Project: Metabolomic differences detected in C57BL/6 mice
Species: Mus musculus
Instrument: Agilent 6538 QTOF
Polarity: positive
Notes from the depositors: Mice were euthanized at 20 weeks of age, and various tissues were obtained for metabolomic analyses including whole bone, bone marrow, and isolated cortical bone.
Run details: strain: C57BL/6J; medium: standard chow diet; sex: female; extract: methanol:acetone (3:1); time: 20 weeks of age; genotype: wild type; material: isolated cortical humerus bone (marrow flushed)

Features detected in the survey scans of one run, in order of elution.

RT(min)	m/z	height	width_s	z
23.84	305.148	5.7e3	14	-
23.84	1032.760	5.4e3	90	-
23.84	437.183	3.3e3	61	-
23.84	1372.690	2.9e3	60	-
23.84	282.271	2.2e3	34	-
23.84	1101.758	1.9e3	31	-
23.84	1144.766	1.8e3	19	-
23.84	410.847	1.7e3	8	-
23.84	1037.764	1.6e3	18	-
23.84	616.804	1.6e3	18	-
23.84	121.964	1.6e3	114	-
23.84	901.813	1.5e3	15	-
23.84	1044.791	1.5e3	54	-
23.84	1414.672	1.5e3	61	-
23.84	1508.662	1.4e3	46	-
23.84	650.852	1.4e3	12	-
23.84	914.800	1.2e3	22	-
23.84	833.816	1.2e3	12	-
23.86	598.833	3.5e3	27	-
23.86	126.969	1.9e3	18	-
23.86	609.871	1.8e3	60	-
23.86	859.819	1.5e3	31	-
23.86	169.168	1.3e3	10	-
23.86	1374.690	1.2e3	35	-
23.86	296.990	1.2e3	22	-
23.86	190.155	1.1e3	16	-
23.88	146.978	3.3e3	59	-
23.88	133.956	2.7e3	14	-
23.88	1059.777	2.7e3	87	-
23.88	1008.788	2.5e3	91	-
23.88	1450.706	2.4e3	49	-
23.88	1220.749	2.4e3	68	1
23.88	969.784	1.8e3	30	-
23.88	693.843	1.6e3	7	-
23.88	910.840	1.5e3	26	-
23.88	641.825	1.5e3	18	-
23.88	677.859	1.4e3	12	-
23.88	1050.764	1.3e3	12	-
23.88	1072.791	1.2e3	78	-
23.88	1211.715	1.2e3	7	-
23.91	907.815	3.4e3	74	-
23.91	772.841	1.7e3	30	-
23.91	636.874	1.5e3	57	-
23.91	204.058	1.3e3	20	-
23.91	478.838	1.3e3	11	-
23.91	1007.774	1.2e3	27	-
23.93	144.137	1.2e3	15	-
23.93	399.298	1.1e3	14	-
23.95	305.154	5.8e3	10	-
23.95	295.147	3.5e3	27	-
23.95	872.819	2.7e3	78	-
23.95	1262.730	1.6e3	90	-
23.95	1518.691	1.6e3	44	-
23.95	596.886	1.4e3	22	-
23.95	199.125	1.4e3	12	-
23.95	286.900	1.1e3	15	-
23.98	404.912	6.4e3	25	-
23.98	975.803	2.7e3	86	-
23.98	269.991	2.0e3	33	-
23.98	746.881	1.8e3	101	-
23.98	1092.727	1.8e3	27	-
23.98	610.910	1.8e3	40	-
23.98	1076.771	1.6e3	34	-
23.98	1237.727	1.6e3	75	-
23.98	311.923	1.5e3	56	-
23.98	706.580	1.4e3	37	-
23.98	1194.743	1.3e3	45	-
23.98	641.833	1.2e3	8	-
23.98	1066.744	1.1e3	12	-
24.00	734.802	2.5e3	12	-
24.00	800.848	1.9e3	71	-
24.00	355.272	1.7e3	22	-
24.00	1003.772	1.5e3	15	-
24.00	399.305	1.4e3	23	-
24.00	300.983	1.1e3	16	-
24.02	228.954	2.7e3	20	-
24.02	709.819	1.5e3	14	-
24.02	752.776	1.3e3	20	-
24.02	956.740	1.3e3	12	-
24.04	379.913	1.6e3	12	-
24.04	438.187	1.2e3	15	-
24.07	744.848	6.1e3	26	-
24.07	363.925	2.5e3	104	-
24.07	1102.745	2.0e3	99	-
24.07	282.277	1.7e3	19	-
24.07	447.283	1.5e3	41	-
24.07	736.849	1.4e3	19	-
24.07	1185.721	1.1e3	31	-
24.07	1075.747	1.1e3	20	-
24.09	106.955	2.6e3	76	-
24.09	802.788	2.5e3	34	-
24.09	936.822	2.1e3	45	-
24.09	369.252	1.8e3	15	-
24.09	693.843	1.8e3	10	-
24.09	718.845	1.7e3	11	-
24.09	1046.813	1.1e3	20	-
24.09	189.010	1.1e3	8	-
24.11	404.905	5.3e3	11	-
24.11	291.116	2.0e3	29	-
24.11	369.258	1.8e3	18	-
24.11	338.337	1.5e3	25	-
24.11	1033.775	1.4e3	27	-
24.13	965.784	2.0e3	104	-
24.13	829.814	1.7e3	14	-
24.13	144.133	1.5e3	10	-
24.13	383.269	1.1e3	35	-
24.16	786.816	2.0e3	8	-
24.16	126.973	2.0e3	30	-
24.16	502.923	1.3e3	15	-
24.16	267.113	1.3e3	68	-
24.16	241.039	1.2e3	18	-
24.18	447.901	3.0e3	18	-
24.18	664.883	1.9e3	14	-
24.20	116.106	2.1e3	10	-
24.20	269.985	2.1e3	5	-
24.23	530.855	1.8e3	22	-
24.23	693.834	1.6e3	31	-
24.23	177.010	1.2e3	35	-
24.25	231.058	2.5e3	40	-
24.25	355.279	1.6e3	20	-
24.25	924.804	1.3e3	10	-
24.25	910.843	1.3e3	45	-
24.25	752.785	1.2e3	22	-
24.25	1116.721	1.2e3	27	-
24.27	282.271	3.0e3	20	-
24.27	118.938	1.5e3	40	-
24.27	912.763	1.3e3	27	-
24.27	413.261	1.3e3	20	-
24.29	165.009	1.5e3	45	-
24.29	329.188	1.3e3	52	-
24.29	198.993	1.3e3	8	-
24.29	337.104	1.2e3	11	-
24.29	410.847	1.2e3	31	-
24.29	174.125	1.2e3	12	-
24.34	116.102	1.6e3	14	-
24.36	111.091	2.0e3	11	-
24.36	399.298	1.1e3	7	-
24.38	718.835	2.2e3	26	-
24.38	666.822	2.0e3	22	-
24.38	1263.749	1.8e3	10	-
24.38	514.872	1.5e3	20	-
24.38	708.800	1.3e3	53	-
24.38	158.013	1.2e3	29	-
24.38	677.868	1.1e3	11	-
24.38	1226.685	1.1e3	11	-
24.41	291.110	1.5e3	8	-
24.41	551.346	1.3e3	7	-
24.41	746.871	1.2e3	11	-
24.41	478.838	1.1e3	11	-
24.43	404.905	4.1e3	5	-
24.43	744.839	4.0e3	15	-
24.43	499.901	2.0e3	18	-
24.43	259.114	1.6e3	12	-
24.43	926.801	1.2e3	25	-
24.43	856.816	1.1e3	18	-
24.47	786.816	2.1e3	25	-
24.47	315.181	1.7e3	18	-
24.47	677.859	1.2e3	33	-
24.50	404.912	4.1e3	10	-
24.50	240.230	2.1e3	10	-
24.50	761.829	1.7e3	15	-
24.50	1263.732	1.3e3	16	-
24.50	486.371	1.1e3	22	-
24.52	163.125	2.0e3	56	-
24.52	610.902	1.8e3	14	-
24.54	116.106	2.0e3	23	-
24.57	231.058	2.4e3	18	-
24.59	540.887	4.8e3	15	-
24.59	252.965	2.3e3	50	-
24.61	291.116	2.3e3	15	-
24.61	598.833	1.9e3	25	-
24.61	275.141	1.5e3	35	-
24.61	399.305	1.4e3	15	-
24.63	718.826	1.7e3	7	-
24.63	165.139	1.2e3	16	-
24.63	172.089	1.2e3	33	-
24.66	310.910	1.3e3	12	-
24.66	427.083	1.1e3	22	-
24.68	240.224	1.8e3	15	-
24.68	368.417	1.1e3	11	-
24.72	367.030	1.2e3	11	-
24.75	163.130	1.7e3	19	-
24.75	406.944	1.5e3	10	-
24.75	315.187	1.3e3	8	-
24.77	709.819	1.2e3	22	-
24.79	106.952	3.0e3	18	-
24.79	161.013	2.3e3	20	-
24.82	434.939	1.3e3	19	-
24.82	706.885	1.1e3	10	-
24.84	329.188	1.4e3	8	-
24.86	432.911	1.2e3	12	-
24.88	355.279	1.1e3	14	-
